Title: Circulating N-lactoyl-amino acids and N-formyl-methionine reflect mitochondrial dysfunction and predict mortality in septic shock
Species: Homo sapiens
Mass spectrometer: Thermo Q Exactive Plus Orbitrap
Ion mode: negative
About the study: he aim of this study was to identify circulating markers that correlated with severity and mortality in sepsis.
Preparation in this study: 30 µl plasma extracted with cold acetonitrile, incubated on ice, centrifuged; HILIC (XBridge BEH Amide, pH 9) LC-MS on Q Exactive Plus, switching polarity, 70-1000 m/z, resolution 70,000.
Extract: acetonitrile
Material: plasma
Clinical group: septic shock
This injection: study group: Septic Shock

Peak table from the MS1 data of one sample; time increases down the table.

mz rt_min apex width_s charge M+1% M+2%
84.009 1.57 1.9e5 9 - - -
747.227 1.59 1.3e6 3 - - -
420.098 1.59 1.2e6 6 1 21 36
155.108 1.59 1.1e6 6 - - -
498.135 1.59 1.0e6 5 - - -
783.227 1.59 8.7e5 3 - - -
194.046 1.59 7.8e5 7 - - -
108.022 1.59 7.8e5 5 - - -
393.078 1.59 6.3e5 6 - - -
440.059 1.59 5.2e5 7 - - -
462.136 1.59 5.0e5 5 - - -
222.105 1.59 4.8e5 14 - - -
522.262 1.59 2.2e5 5 - - -
152.011 1.59 2.2e5 5 - - -
173.072 1.59 2.0e5 8 - - -
280.612 1.59 1.9e5 9 - - -
128.035 1.59 1.6e5 10 - - -
227.165 1.59 1.4e5 8 - - -
313.120 1.59 1.3e5 7 - - -
443.175 1.61 1.2e6 6 1 24 -
311.223 1.61 1.2e6 6 - - -
253.145 1.61 1.2e6 6 1 11 -
414.169 1.61 1.0e6 6 1 24 -
243.197 1.61 9.7e5 6 - - -
390.147 1.61 9.1e5 5 1 21 -
84.951 1.61 8.4e5 7 - - -
313.239 1.61 8.3e5 6 - - -
431.317 1.61 8.2e5 6 1 25 -
885.549 1.61 8.2e5 5 1 53 -
107.050 1.61 8.1e5 5 - - -
502.236 1.61 7.4e5 5 - - -
509.288 1.61 7.4e5 5 - - -
448.153 1.61 7.3e5 6 - - -
121.102 1.61 7.1e5 6 - - -
151.040 1.61 6.3e5 6 - - -
480.251 1.61 6.0e5 3 - - -
163.040 1.61 5.6e5 5 - - -
353.127 1.61 5.5e5 7 - - -
315.254 1.61 5.4e5 6 - - -
266.131 1.61 5.4e5 15 - - -
375.182 1.61 5.2e5 5 - - -
524.278 1.61 5.2e5 5 - - -
241.087 1.61 4.9e5 3 - - -
399.203 1.61 4.8e5 5 - - -
163.076 1.61 4.6e5 8 - - -
389.182 1.61 4.4e5 6 - - -
310.158 1.61 4.1e5 5 - - -
501.301 1.61 4.0e5 5 - - -
285.207 1.61 3.9e5 7 - - -
221.082 1.61 3.9e5 3 - - -
392.092 1.61 3.7e5 5 - - -
101.025 1.61 3.6e5 10 - - -
537.415 1.61 3.5e5 5 - - -
280.622 1.61 3.5e5 5 - - -
283.192 1.61 3.4e5 5 - - -
293.140 1.61 3.4e5 3 - - -
361.202 1.61 3.2e5 10 - - -
431.137 1.61 3.1e5 5 - - -
413.220 1.61 3.0e5 5 - - -
181.087 1.61 3.0e5 5 - - -
287.223 1.61 2.8e5 9 - - -
199.098 1.61 2.6e5 7 - - -
388.131 1.61 2.5e5 7 - - -
445.191 1.61 2.2e5 6 - - -
366.092 1.61 2.0e5 8 - - -
431.211 1.61 1.9e5 6 - - -
330.092 1.61 1.8e5 6 - - -
496.274 1.61 1.8e5 6 - - -
309.101 1.61 1.4e5 9 - - -
387.148 1.63 1.1e6 6 - - -
185.097 1.63 1.0e6 5 - - -
108.045 1.63 9.2e5 13 - - -
169.066 1.63 8.6e5 5 - - -
153.056 1.63 8.3e5 7 - - -
162.023 1.63 7.7e5 6 - - -
158.037 1.63 7.4e5 6 - - -
358.087 1.63 7.0e5 5 - - -
183.103 1.63 7.0e5 5 - - -
398.137 1.63 6.4e5 7 - - -
374.083 1.63 6.0e5 5 - - -
173.118 1.63 5.3e5 9 - - -
209.118 1.63 5.3e5 8 - - -
199.134 1.63 5.2e5 6 - - -
502.200 1.63 5.1e5 6 - - -
761.581 1.63 5.0e5 7 1 41 -
437.218 1.63 4.2e5 7 1 27 -
404.126 1.63 4.0e5 5 - - -
464.973 1.63 3.6e5 6 - - -
759.566 1.63 3.4e5 5 - - -
208.976 1.63 3.3e5 8 - - -
577.375 1.63 3.2e5 6 - - -
457.154 1.63 2.8e5 8 - - -
257.176 1.63 2.2e5 9 - - -
391.198 1.63 2.0e5 5 - - -
294.126 1.63 1.9e5 5 - - -
345.207 1.63 1.9e5 5 - - -
329.234 1.63 1.4e5 6 - - -
167.066 1.63 1.3e5 40 - - -
183.066 1.63 1.2e5 8 - - -
283.109 1.65 9.2e5 9 - - -
87.045 1.65 5.1e5 43 - - -
406.224 1.65 5.0e5 7 - - -
183.043 1.65 3.1e5 12 - - -
425.182 1.65 3.0e5 5 - - -
493.281 1.65 2.8e5 5 - - -
255.088 1.65 2.3e5 20 - - -
139.076 1.65 2.1e5 16 - - -
222.113 1.65 1.6e5 5 - - -
582.378 1.67 4.4e5 7 1 43 -
336.160 1.67 4.0e5 7 2 39 -
451.127 1.67 3.8e5 11 1 26 -
159.030 1.67 2.7e5 6 - - -
111.009 1.67 2.5e5 20 - - -
229.072 1.67 2.3e5 6 - - -
373.153 1.67 2.0e5 6 - - -
183.030 1.67 1.7e5 15 - - -
133.066 1.67 1.3e5 6 - - -
178.051 1.67 7.2e4 16 - - -
580.362 1.69 1.2e6 6 1 33 -
397.223 1.69 6.3e5 7 1 28 -
453.143 1.69 5.1e5 13 1 20 -
142.095 1.69 2.3e5 19 - - -
113.036 1.69 2.1e5 12 - - -
424.197 1.69 2.0e5 8 - - -
427.217 1.69 2.0e5 12 - - -
602.346 1.69 1.9e5 6 - - -
477.261 1.69 1.4e5 5 - - -
135.045 1.69 1.2e5 15 - - -
437.138 1.69 9.0e4 7 - - -
125.036 1.69 8.4e4 9 - - -
138.020 1.69 8.1e4 53 - - -
344.052 1.71 2.5e5 5 - - -
371.171 1.71 2.4e5 7 - - -
563.347 1.71 1.6e5 5 - - -
329.091 1.71 1.3e5 7 - - -
132.970 1.71 7.4e4 7 - - -
578.346 1.73 7.5e5 6 1 32 -
300.200 1.73 4.6e5 6 - - -
537.331 1.73 3.6e5 6 1 32 -
449.255 1.73 1.4e5 6 - - -
359.171 1.73 1.1e5 7 - - -
561.331 1.73 1.1e5 5 - - -
525.282 1.73 8.0e4 5 - - -
134.047 1.73 5.8e4 6 - - -
540.331 1.73 5.4e4 5 - - -
373.117 1.74 8.8e5 9 1 15 -
480.310 1.74 4.2e5 6 1 30 -
500.278 1.74 3.1e5 6 - - -
557.320 1.74 2.5e5 5 - - -
255.631 1.74 2.3e5 6 2 35 -
440.194 1.74 1.4e5 7 - - -
407.101 1.74 1.3e5 9 - - -
495.060 1.74 1.1e5 7 - - -
821.566 1.74 8.8e4 8 - - -
819.551 1.74 5.9e4 6 - - -
372.147 1.74 5.8e4 7 - - -
401.111 1.76 8.1e5 12 1 18 -
146.966 1.76 6.5e5 8 - - -
478.294 1.76 5.1e5 7 1 24 -
372.085 1.76 4.5e5 8 1 21 -
92.035 1.76 3.0e5 108 - - -
552.331 1.76 2.0e5 6 - - -
356.126 1.76 1.2e5 12 - - -
419.122 1.76 7.9e4 6 - - -
247.003 1.76 5.9e4 6 - - -
191.056 1.78 9.0e4 8 - - -
211.059 1.78 7.5e4 14 - - -
262.070 1.78 6.9e4 5 - - -
112.052 1.78 6.8e4 27 - - -
426.214 1.80 7.0e5 12 - - -
153.019 1.80 5.1e5 15 - - -
476.278 1.80 2.7e5 7 1 23 -
377.092 1.80 2.7e5 12 1 18 -
417.143 1.80 2.6e5 12 - - -
166.015 1.80 2.4e5 14 - - -
394.056 1.80 2.2e5 9 - - -
516.172 1.80 2.1e5 8 - - -
169.014 1.80 8.8e4 7 - - -
177.040 1.80 7.9e4 19 - - -
425.112 1.80 7.3e4 6 - - -
205.053 1.80 6.9e4 13 - - -
106.042 1.80 5.8e4 25 - - -
277.063 1.80 5.8e4 9 - - -
263.023 1.82 7.5e5 14 1 11 -
129.092 1.82 4.9e5 16 1 10 -
451.163 1.82 2.2e5 11 - - -
452.279 1.82 2.0e5 7 - - -
423.203 1.82 1.8e5 8 - - -
474.198 1.82 1.5e5 13 - - -
489.261 1.82 1.4e5 14 - - -
129.051 1.82 1.4e5 9 - - -
299.104 1.82 1.2e5 13 - - -
478.246 1.82 1.2e5 6 - - -
430.127 1.82 6.8e4 9 - - -
377.197 1.82 6.6e4 18 - - -
149.024 1.82 5.5e4 14 - - -
282.992 1.84 1.1e6 13 1 11 -
426.265 1.84 1.0e6 7 1 29 -
169.018 1.84 5.7e5 11 - - -
387.148 1.84 5.5e5 7 - - -
117.030 1.84 5.5e5 11 - - -
179.058 1.84 3.8e5 17 - - -
164.018 1.84 3.7e5 14 - - -
129.031 1.84 3.3e5 9 - - -
761.581 1.84 3.1e5 9 1 48 -
462.976 1.84 3.1e5 8 - - -
216.034 1.84 3.0e5 14 - - -
95.025 1.84 2.9e5 21 - - -
88.012 1.84 2.8e5 12 - - -
202.027 1.84 2.6e5 12 - - -
464.973 1.84 2.5e5 8 - - -
885.550 1.84 2.4e5 7 1 45 -
202.087 1.84 2.0e5 9 - - -
399.203 1.84 1.9e5 7 - - -
109.041 1.84 1.5e5 25 - - -
466.970 1.84 1.1e5 8 - - -
487.164 1.84 8.9e4 12 - - -
413.220 1.84 8.5e4 5 - - -
536.214 1.84 7.2e4 7 - - -
561.380 1.84 6.1e4 6 - - -
109.029 1.84 5.9e4 9 - - -
228.034 1.86 3.3e5 11 - - -
268.998 1.86 3.2e5 12 - - -
156.991 1.86 2.9e5 99 - - -
404.163 1.86 2.7e5 11 1 24 -
346.087 1.86 2.3e5 20 - - -
425.182 1.86 2.3e5 13 - - -
759.566 1.86 2.0e5 7 1 52 -
223.065 1.86 1.7e5 11 - - -
179.995 1.86 1.7e5 13 - - -
222.114 1.86 1.5e5 11 - - -
185.082 1.86 1.5e5 12 - - -
601.251 1.86 1.3e5 9 - - -
733.550 1.86 1.2e5 7 - - -
212.039 1.86 1.1e5 8 - - -
239.093 1.86 1.0e5 19 - - -
242.049 1.86 9.8e4 8 - - -
272.060 1.86 8.4e4 12 - - -
179.038 1.86 8.2e4 19 - - -
422.137 1.86 8.1e4 9 - - -
281.977 1.86 7.8e4 12 - - -
187.098 1.86 7.4e4 16 - - -
449.327 1.86 7.4e4 5 - - -
283.975 1.86 6.8e4 12 - - -
201.041 1.86 6.0e4 9 - - -
407.135 1.86 5.8e4 15 - - -
134.007 1.88 1.1e6 9 1 8 6
387.254 1.88 2.3e5 11 1 30 -
96.960 1.88 1.7e5 13 - - -
447.275 1.88 1.4e5 15 - - -
209.082 1.88 8.9e4 19 - - -
306.138 1.88 8.5e4 13 - - -
223.985 1.88 7.5e4 8 - - -
179.071 1.88 7.0e4 15 - - -
89.013 1.88 6.7e4 8 - - -
200.057 1.88 6.6e4 8 - - -
808.348 1.88 5.8e4 8 - - -
281.176 1.88 5.8e4 7 - - -
113.097 1.90 8.7e5 15 1 10 -
471.198 1.90 6.0e5 8 1 22 -
331.061 1.90 3.4e5 11 - - -
222.991 1.90 1.3e5 12 - - -
220.976 1.90 8.4e4 9 - - -
765.370 1.90 7.8e4 12 - - -
170.977 1.90 7.6e4 12 - - -
496.274 1.90 7.1e4 14 - - -
140.035 1.90 6.8e4 11 - - -
297.125 1.90 5.7e4 9 - - -
438.137 1.90 5.6e4 11 - - -
452.184 1.92 3.2e5 11 - - -
211.084 1.92 1.9e5 9 - - -
78.706 1.92 1.7e5 6 - - -
577.375 1.92 1.4e5 22 - - -
328.231 1.92 1.0e5 16 - - -
188.072 1.92 7.7e4 13 - - -
488.184 1.92 6.8e4 12 - - -
115.037 1.92 6.2e4 9 - - -
259.191 1.92 5.8e4 12 - - -
254.982 1.94 4.7e5 8 - - -
509.169 1.94 2.7e5 11 1 32 -
197.118 1.94 2.5e5 15 1 17 -
344.052 1.94 2.1e5 20 - - -
221.039 1.94 1.9e5 18 - - -
690.305 1.94 1.5e5 16 1 53 -
685.229 1.94 1.2e5 9 - - -
299.639 1.94 9.6e4 16 - - -
136.892 1.94 7.7e4 22 - - -
381.157 1.94 7.5e4 18 - - -
208.065 1.94 6.6e4 9 - - -
600.285 1.94 6.6e4 15 - - -
343.122 1.96 1.2e6 18 1 19 32
85.005 1.96 7.7e5 34 - - -
663.257 1.96 5.8e5 14 1 34 -
147.045 1.96 5.0e5 4 - - -
726.305 1.96 1.2e5 14 - - -
99.020 1.96 1.1e5 76 - - -
807.345 1.96 1.1e5 14 - - -
764.251 1.96 8.8e4 16 - - -
160.040 1.96 8.6e4 9 - - -
375.143 1.96 8.4e4 32 - - -
134.047 1.96 5.8e4 15 - - -
389.137 1.98 7.7e5 35 - - -
78.595 1.98 6.7e5 7 - - -
223.055 1.98 4.4e5 12 - - -
127.076 1.98 2.9e5 15 - - -
283.076 1.98 2.7e5 13 - - -
75.009 1.98 2.1e5 46 - - -
78.594 1.98 1.3e5 9 - - -
385.207 1.98 1.2e5 14 - - -
373.187 1.98 8.6e4 16 - - -
219.023 1.98 8.1e4 16 - - -
265.075 1.98 6.8e4 6 - - -
207.051 1.98 6.3e4 7 - - -
239.049 1.98 6.2e4 11 - - -
179.035 2.00 1.3e6 18 1 10 -
161.045 2.00 4.1e5 18 - - -
221.067 2.00 3.2e5 11 - - -
177.056 2.00 8.1e4 18 - - -
271.192 2.00 7.6e4 15 - - -
238.076 2.00 6.6e4 13 - - -
271.094 2.00 6.1e4 7 - - -
118.041 2.00 6.0e4 24 - - -
515.214 2.00 5.8e4 7 - - -
397.223 2.02 3.1e5 24 - - -
231.160 2.02 2.2e5 20 - - -
268.029 2.02 2.1e5 20 - - -
473.260 2.02 2.0e5 15 - - -
321.155 2.02 9.6e4 22 - - -
218.013 2.02 8.4e4 14 - - -
90.010 2.02 8.4e4 50 - - -
429.235 2.04 2.4e5 12 - - -
163.051 2.04 1.8e5 11 - - -
452.311 2.04 1.7e5 19 - - -
434.291 2.04 1.5e5 19 - - -
517.286 2.04 1.3e5 18 - - -
622.196 2.04 1.2e5 14 - - -
354.135 2.04 7.8e4 22 - - -
143.035 2.04 7.5e4 12 - - -
102.020 2.04 7.4e4 16 - - -
353.113 2.04 7.2e4 9 - - -
684.261 2.04 6.6e4 6 - - -
319.213 2.04 6.1e4 15 - - -
481.281 2.04 5.8e4 25 - - -
135.971 2.04 5.7e4 27 - - -
213.007 2.04 5.5e4 5 - - -
119.050 2.06 7.2e5 9 1 9 -
85.004 2.06 7.1e5 5 - - -
198.041 2.06 7.0e5 14 1 14 -
391.286 2.06 6.5e5 20 1 26 -
353.385 2.06 2.9e5 12 1 18 -
330.092 2.06 2.6e5 18 1 26 -
215.010 2.06 1.8e5 45 - - -
178.015 2.06 1.5e5 16 - - -
117.019 2.06 1.3e5 19 - - -
533.203 2.06 9.2e4 14 - - -
454.088 2.06 8.2e4 28 - - -
275.187 2.06 7.1e4 24 - - -
78.818 2.06 6.4e4 22 - - -
321.134 2.06 6.1e4 18 - - -
701.339 2.06 6.1e4 6 - - -
72.993 2.08 5.6e5 6 - - -
139.004 2.08 1.4e5 15 - - -
410.048 2.08 1.0e5 20 - - -
410.018 2.08 1.0e5 9 - - -
359.172 2.08 9.8e4 21 - - -
561.312 2.08 9.1e4 11 - - -
353.143 2.10 1.2e6 25 1 14 -
519.223 2.10 8.4e5 18 - - -
451.307 2.10 5.5e5 20 - - -
127.040 2.10 3.2e5 16 - - -
371.172 2.10 2.6e5 22 1 22 -
331.120 2.10 9.9e4 13 - - -
94.038 2.10 9.6e4 32 - - -
222.765 2.10 8.5e4 11 - - -
157.062 2.10 7.8e4 16 - - -
416.062 2.10 7.8e4 9 - - -
148.040 2.10 7.2e4 52 - - -
239.060 2.10 5.5e4 29 - - -
115.004 2.12 6.3e5 11 - - -
356.169 2.12 5.9e5 25 - - -
136.040 2.12 3.5e5 14 - - -
85.030 2.12 2.7e5 16 - - -
300.200 2.12 2.6e5 21 1 27 -
582.378 2.12 2.2e5 21 1 32 -
457.067 2.12 1.4e5 14 - - -
125.036 2.12 1.3e5 13 - - -
122.033 2.12 1.2e5 19 - - -
181.842 2.12 1.1e5 9 - - -
190.108 2.12 1.1e5 11 - - -
171.030 2.12 1.0e5 12 - - -
457.171 2.12 1.0e5 32 - - -
242.176 2.12 9.5e4 15 - - -
454.061 2.12 9.4e4 12 - - -
602.347 2.12 8.4e4 18 - - -
297.182 2.12 6.2e4 11 - - -
88.543 2.12 6.0e4 21 - - -
395.171 2.12 5.8e4 20 - - -
137.024 2.14 1.3e6 13 1 10 -
353.179 2.14 8.3e5 26 1 24 -
580.362 2.14 4.7e5 20 - - -
